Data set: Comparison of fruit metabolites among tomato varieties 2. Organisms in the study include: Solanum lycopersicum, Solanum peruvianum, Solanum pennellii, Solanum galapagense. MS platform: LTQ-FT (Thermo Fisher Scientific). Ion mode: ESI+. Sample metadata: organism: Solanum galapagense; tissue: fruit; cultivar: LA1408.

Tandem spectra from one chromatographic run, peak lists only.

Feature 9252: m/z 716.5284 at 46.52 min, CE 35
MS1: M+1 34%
575.433 <999>

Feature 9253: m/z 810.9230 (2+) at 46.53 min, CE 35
1358.696 <12>
1223.574 <18>
1222.486 <52>
1221.531 <83>
1181.867 <14>
1166.650 <31>
1165.582 <119>
1164.476 <202>
1067.565 <16>
1066.511 <57>
1065.327 <94>
995.492 <24>
994.503 <49>
801.721 <36>
794.005 <34>
793.205 <85>
789.076 <14>
788.087 <206>
779.152 <12>
737.404 <121>
736.567 <999>
728.485 <13>
727.697 <47>
723.561 <30>
722.621 <119>
680.888 <40>
680.060 <513>
671.585 <23>
666.502 <79>
665.802 <71>
555.254 <23>
538.344 <11>
439.168 <18>
421.235 <12>
396.382 <12>
308.212 <32>

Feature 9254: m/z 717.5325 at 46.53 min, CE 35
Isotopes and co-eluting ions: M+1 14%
576.403 <999>

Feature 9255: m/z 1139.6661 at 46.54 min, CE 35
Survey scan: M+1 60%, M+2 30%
1121.586 <390>
1111.580 <34>
1082.603 <39>
1081.567 <999>
1053.561 <35>
1010.537 <45>
914.472 <13>

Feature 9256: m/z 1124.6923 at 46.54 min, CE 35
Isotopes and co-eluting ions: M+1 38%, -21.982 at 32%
1106.640 <231>
1105.679 <50>
1096.578 <29>
1095.694 <13>
1067.556 <27>
1066.624 <999>
1065.679 <232>
1062.802 <14>
1038.662 <35>
1037.812 <10>
995.582 <59>
994.730 <26>
899.482 <15>
864.518 <20>
863.444 <16>

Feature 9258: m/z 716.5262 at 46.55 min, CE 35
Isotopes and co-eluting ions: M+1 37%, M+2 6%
575.426 <999>

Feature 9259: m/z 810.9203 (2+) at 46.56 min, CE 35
1358.658 <17>
1222.610 <48>
1221.569 <153>
1166.740 <25>
1165.521 <181>
1164.506 <289>
1136.625 <18>
1067.417 <19>
1066.531 <48>
1065.484 <103>
995.498 <30>
994.417 <59>
801.555 <65>
793.957 <66>
793.125 <134>
788.622 <140>
787.846 <233>
780.181 <20>
752.550 <21>
736.988 <813>
736.316 <999>
728.403 <20>
727.590 <70>
723.029 <106>
722.357 <134>
680.476 <447>
679.806 <466>
671.120 <30>
666.080 <165>
626.301 <22>
555.353 <18>
538.299 <21>
456.222 <43>
439.248 <32>
407.387 <18>
308.131 <39>

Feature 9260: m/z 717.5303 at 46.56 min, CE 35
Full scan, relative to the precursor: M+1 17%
576.438 <999>
575.610 <175>

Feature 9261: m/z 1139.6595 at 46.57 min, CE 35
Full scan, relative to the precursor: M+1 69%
1122.500 <10>
1121.576 <419>
1111.509 <27>
1082.561 <34>
1081.586 <999>
1053.503 <31>
1010.659 <24>
914.487 <13>

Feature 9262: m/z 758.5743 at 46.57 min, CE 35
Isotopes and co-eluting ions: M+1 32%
740.337 <33>
736.589 <32>
712.408 <33>
697.952 <23>
697.294 <90>
678.974 <58>
663.521 <87>
626.888 <27>
617.503 <999>
616.646 <251>
615.521 <64>
614.153 <97>
595.335 <66>
586.180 <50>
575.403 <36>
573.484 <29>
560.262 <42>
551.425 <42>
530.509 <52>
519.663 <129>
512.355 <10>
502.412 <315>
496.394 <638>
481.289 <87>
478.487 <73>
475.095 <39>
463.231 <31>
419.407 <24>
415.342 <21>
399.733 <65>
381.253 <23>
352.171 <17>
337.140 <21>
277.304 <28>
222.144 <18>

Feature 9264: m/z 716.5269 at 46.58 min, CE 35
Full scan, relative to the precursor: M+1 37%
575.465 <999>

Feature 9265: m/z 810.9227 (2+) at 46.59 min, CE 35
1358.544 <13>
1222.586 <32>
1221.510 <63>
1166.608 <18>
1165.530 <91>
1164.466 <170>
1066.470 <35>
1065.430 <71>
995.518 <13>
994.473 <38>
801.659 <31>
793.995 <26>
793.180 <71>
788.981 <21>
788.072 <179>
780.491 <19>
736.640 <999>
728.564 <16>
727.746 <48>
723.564 <14>
722.596 <121>
681.695 <11>
680.899 <41>
680.058 <470>
671.347 <18>
666.941 <12>
666.055 <118>
626.354 <14>
555.284 <13>
456.248 <17>
439.227 <17>
308.267 <26>

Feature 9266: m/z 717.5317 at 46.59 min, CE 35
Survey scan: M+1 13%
576.446 <999>
575.579 <171>

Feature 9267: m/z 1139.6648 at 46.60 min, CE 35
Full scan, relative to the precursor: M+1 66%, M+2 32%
1122.744 <13>
1121.610 <377>
1111.615 <31>
1082.678 <23>
1081.555 <999>
1053.570 <25>
1010.505 <42>
914.458 <12>

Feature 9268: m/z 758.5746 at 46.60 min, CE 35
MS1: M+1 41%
745.738 <90>
740.518 <277>
739.359 <118>
722.815 <52>
716.806 <27>
715.312 <51>
712.433 <65>
708.285 <39>
660.273 <128>
659.473 <59>
644.869 <29>
617.538 <999>
616.473 <415>
615.571 <173>
600.327 <72>
599.593 <43>
597.370 <48>
585.438 <66>
575.707 <62>
563.516 <50>
542.433 <24>
532.435 <48>
530.267 <72>
526.740 <26>
519.366 <81>
502.308 <307>
496.395 <284>
487.337 <61>
481.496 <54>
480.386 <35>
478.338 <213>
463.921 <38>
445.331 <42>
399.920 <66>
371.828 <21>
303.372 <33>

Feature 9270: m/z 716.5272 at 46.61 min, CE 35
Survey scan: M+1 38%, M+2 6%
575.414 <999>

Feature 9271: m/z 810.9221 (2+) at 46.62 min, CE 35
1358.538 <19>
1222.598 <71>
1221.502 <107>
1181.453 <15>
1166.516 <20>
1165.485 <168>
1164.445 <220>
1136.742 <33>
1067.538 <14>
1066.475 <67>
1065.469 <101>
995.363 <35>
994.418 <76>
801.738 <43>
794.018 <51>
793.200 <111>
789.063 <31>
788.113 <268>
737.019 <642>
736.396 <999>
728.546 <17>
727.629 <95>
723.423 <19>
722.549 <198>
681.542 <13>
680.185 <811>
671.682 <23>
666.482 <42>
665.793 <110>
626.310 <19>
555.307 <22>
538.296 <34>
456.295 <39>
439.189 <20>
421.189 <16>
308.272 <31>

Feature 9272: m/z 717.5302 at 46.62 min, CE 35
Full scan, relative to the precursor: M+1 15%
576.336 <999>

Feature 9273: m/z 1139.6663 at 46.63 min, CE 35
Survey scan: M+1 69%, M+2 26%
1121.591 <403>
1111.535 <31>
1082.584 <31>
1081.548 <999>
1053.552 <27>
1010.526 <30>
914.402 <15>

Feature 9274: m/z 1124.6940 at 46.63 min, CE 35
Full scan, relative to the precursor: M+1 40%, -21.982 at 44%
1106.664 <259>
1105.818 <73>
1096.618 <38>
1067.606 <37>
1066.648 <999>
1065.770 <331>
1062.745 <17>
1038.629 <39>
1037.590 <14>
995.590 <80>
994.656 <23>
949.592 <13>
899.612 <15>
882.464 <12>
864.495 <21>
863.572 <12>

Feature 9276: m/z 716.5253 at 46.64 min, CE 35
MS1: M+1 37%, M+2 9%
575.415 <999>

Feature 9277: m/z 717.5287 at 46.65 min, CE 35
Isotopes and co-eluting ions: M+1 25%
576.390 <999>

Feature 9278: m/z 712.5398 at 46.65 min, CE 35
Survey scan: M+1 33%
697.175 <17>
694.437 <999>
693.784 <213>
665.654 <74>
656.560 <13>
653.427 <48>
650.096 <14>
647.397 <41>
645.235 <28>
630.909 <52>
614.455 <214>
598.506 <18>
596.702 <16>
583.429 <24>
581.153 <30>
571.612 <375>
549.947 <280>
532.369 <618>
531.618 <12>
517.606 <13>
512.727 <24>
488.234 <25>
478.268 <16>
458.450 <12>
455.166 <63>
432.095 <64>
431.106 <54>
425.442 <20>
398.375 <14>
334.192 <12>
325.331 <14>
302.191 <14>
225.194 <36>

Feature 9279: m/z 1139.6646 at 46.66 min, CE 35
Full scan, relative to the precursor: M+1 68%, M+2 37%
1122.587 <14>
1121.574 <393>
1111.729 <28>
1082.541 <30>
1081.522 <999>
1053.573 <28>
1010.513 <32>
879.494 <13>

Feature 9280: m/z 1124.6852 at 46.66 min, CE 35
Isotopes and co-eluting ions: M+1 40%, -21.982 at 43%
1107.617 <14>
1106.604 <292>
1096.573 <37>
1067.629 <29>
1066.677 <999>
1066.063 <222>
1062.751 <20>
1038.655 <35>
1038.028 <15>
995.616 <79>
994.502 <14>
949.453 <13>
899.524 <17>
864.344 <25>

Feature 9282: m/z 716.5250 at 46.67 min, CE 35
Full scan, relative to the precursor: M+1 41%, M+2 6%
575.434 <999>

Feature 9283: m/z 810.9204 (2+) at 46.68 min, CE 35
1359.656 <21>
1358.351 <34>
1223.448 <24>
1222.482 <72>
1221.542 <109>
1166.517 <34>
1165.558 <140>
1164.494 <296>
1136.635 <22>
1066.539 <72>
1065.446 <129>
995.465 <29>
994.405 <82>
802.150 <27>
801.378 <29>
794.561 <19>
793.795 <39>
793.176 <124>
788.893 <27>
788.115 <310>
736.967 <915>
736.312 <999>
728.478 <46>
727.694 <99>
723.093 <109>
722.355 <167>
680.472 <452>
679.823 <453>
671.081 <29>
666.094 <205>
538.335 <39>
478.331 <20>
456.257 <40>
439.340 <26>
421.261 <31>
308.160 <36>

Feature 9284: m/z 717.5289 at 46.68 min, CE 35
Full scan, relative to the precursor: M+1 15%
576.466 <999>
575.705 <214>

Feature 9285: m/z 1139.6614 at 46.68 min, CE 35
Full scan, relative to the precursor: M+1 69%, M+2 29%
1122.577 <11>
1121.578 <422>
1111.705 <33>
1082.647 <41>
1081.576 <999>
1077.721 <10>
1053.523 <38>
1010.491 <41>
914.453 <14>

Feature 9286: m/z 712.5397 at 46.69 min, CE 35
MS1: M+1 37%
696.573 <19>
694.307 <999>
681.298 <29>
654.438 <14>
640.402 <11>
637.750 <36>
632.857 <18>
627.448 <24>
625.918 <12>
614.417 <207>
600.588 <43>
596.202 <12>
576.408 <28>
575.572 <22>
571.440 <210>
568.171 <23>
558.656 <15>
550.006 <172>
533.238 <15>
532.235 <438>
513.740 <30>
506.994 <17>
501.041 <30>
497.421 <11>
490.493 <12>
473.113 <34>
456.209 <39>
455.154 <59>
432.336 <31>
431.339 <25>
399.212 <19>
315.085 <11>
291.240 <11>
260.312 <25>

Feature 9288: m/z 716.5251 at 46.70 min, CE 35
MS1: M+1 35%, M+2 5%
575.466 <999>

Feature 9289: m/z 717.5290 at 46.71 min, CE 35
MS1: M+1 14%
576.494 <999>
575.657 <171>

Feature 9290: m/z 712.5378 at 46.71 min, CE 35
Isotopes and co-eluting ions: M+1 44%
695.845 <28>
695.186 <56>
694.234 <999>
684.713 <10>
677.465 <26>
667.232 <21>
666.242 <13>
663.508 <21>
646.439 <14>
626.992 <27>
621.948 <101>
614.623 <206>
605.921 <58>
600.632 <18>
583.648 <16>
581.661 <56>
578.326 <22>
575.599 <15>
571.366 <311>
550.115 <176>
532.456 <550>
514.492 <22>
488.360 <19>
473.984 <21>
455.762 <48>
438.284 <65>
431.707 <77>
323.273 <11>
320.297 <61>

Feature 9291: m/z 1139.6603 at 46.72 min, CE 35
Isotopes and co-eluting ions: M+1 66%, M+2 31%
1122.646 <10>
1121.604 <355>
1111.561 <25>
1082.557 <26>
1081.534 <999>
1077.688 <10>
1053.578 <28>
1010.610 <43>
914.496 <13>
879.448 <10>

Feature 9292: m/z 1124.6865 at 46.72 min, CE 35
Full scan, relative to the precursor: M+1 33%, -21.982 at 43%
1106.548 <305>
1096.711 <39>
1067.711 <25>
1066.643 <999>
1065.844 <214>
1062.679 <12>
1038.645 <28>
1037.863 <10>
995.572 <71>
994.760 <20>
949.559 <12>
899.580 <16>
864.580 <25>

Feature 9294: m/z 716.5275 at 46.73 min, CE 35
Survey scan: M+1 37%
575.468 <999>

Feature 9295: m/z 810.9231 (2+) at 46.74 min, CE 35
1223.663 <20>
1222.498 <45>
1221.443 <70>
1166.546 <23>
1165.496 <99>
1164.468 <181>
1136.385 <17>
1066.543 <42>
1065.462 <65>
995.509 <16>
994.455 <48>
801.685 <36>
794.140 <41>
793.251 <66>
788.554 <100>
787.867 <119>
780.342 <17>
737.390 <117>
736.544 <999>
728.524 <22>
727.636 <50>
723.028 <102>
722.405 <60>
681.407 <12>
680.510 <195>
679.845 <385>
670.929 <15>
666.071 <124>
609.198 <11>
555.141 <14>
538.332 <15>
456.277 <14>
439.240 <16>
421.180 <13>
308.264 <17>
290.343 <11>

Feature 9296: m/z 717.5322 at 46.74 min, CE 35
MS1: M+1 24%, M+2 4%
576.489 <999>
575.721 <143>

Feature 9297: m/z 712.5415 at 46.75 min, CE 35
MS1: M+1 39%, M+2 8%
695.983 <19>
694.325 <999>
680.851 <36>
653.143 <12>
638.420 <31>
631.082 <29>
623.862 <34>
614.494 <56>
599.428 <18>
581.418 <25>
571.345 <104>
565.344 <13>
563.482 <27>
550.017 <208>
532.314 <418>
514.406 <26>
504.380 <11>
502.290 <20>
501.451 <32>
500.272 <22>
474.112 <18>
457.233 <13>
456.164 <38>
455.227 <24>
442.223 <11>
413.409 <21>
409.421 <18>
402.170 <15>
390.271 <11>
366.353 <20>
318.299 <20>
286.307 <24>
260.094 <14>
243.219 <22>

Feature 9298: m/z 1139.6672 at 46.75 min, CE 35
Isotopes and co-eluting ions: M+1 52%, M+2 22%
1122.605 <16>
1121.604 <370>
1111.600 <34>
1082.594 <35>
1081.547 <999>
1053.585 <28>
1010.656 <32>
879.421 <11>
